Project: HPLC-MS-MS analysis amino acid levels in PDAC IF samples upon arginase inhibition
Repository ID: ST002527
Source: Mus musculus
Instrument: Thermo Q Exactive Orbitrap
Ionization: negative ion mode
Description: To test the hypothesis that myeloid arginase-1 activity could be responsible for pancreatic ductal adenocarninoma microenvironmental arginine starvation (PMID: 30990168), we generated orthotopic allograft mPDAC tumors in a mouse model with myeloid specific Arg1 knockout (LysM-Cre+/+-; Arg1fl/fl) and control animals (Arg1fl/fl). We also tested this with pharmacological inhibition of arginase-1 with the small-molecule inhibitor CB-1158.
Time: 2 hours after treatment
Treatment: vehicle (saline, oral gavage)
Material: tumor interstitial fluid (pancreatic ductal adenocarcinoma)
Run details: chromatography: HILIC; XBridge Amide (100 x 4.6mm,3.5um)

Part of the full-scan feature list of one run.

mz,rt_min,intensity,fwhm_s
311.0523,6.58,2.1e5,9
326.1110,6.58,2.0e5,11
177.0406,6.58,1.9e5,26
302.0663,6.58,1.9e5,7
203.0232,6.58,1.7e5,48
195.0874,6.58,1.2e5,16
329.0631,6.58,9.3e4,9
238.0490,6.58,8.8e4,9
207.0511,6.58,7.7e4,28
192.0338,6.58,7.3e4,13
135.0250,6.58,6.5e4,9
219.0075,6.58,5.8e4,45
174.9926,6.58,5.8e4,27
338.0555,6.58,5.5e4,7
359.0307,6.58,5.2e4,6
245.0126,6.58,4.8e4,9
141.0245,6.58,4.4e4,35
169.8744,6.58,3.1e4,17
110.0360,6.58,2.8e4,56
216.9925,6.58,2.4e4,10
445.1870,6.58,2.4e4,13
126.0198,6.58,2.3e4,9
134.0474,6.61,2.8e5,55
146.0282,6.61,2.6e5,10
138.0562,6.61,1.9e5,10
127.0014,6.61,1.5e5,24
141.0126,6.61,1.3e5,7
93.0458,6.61,1.1e5,9
320.0448,6.61,1.0e5,9
142.9941,6.61,9.2e4,14
304.0632,6.61,5.5e4,7
182.0462,6.61,4.5e4,10
138.0330,6.61,4.4e4,7
320.9973,6.61,4.2e4,33
266.0895,6.61,3.8e4,9
309.0473,6.61,3.5e4,14
121.0140,6.61,3.5e4,21
232.9791,6.61,3.2e4,11
293.0204,6.61,3.1e4,6
141.0262,6.61,3.0e4,16
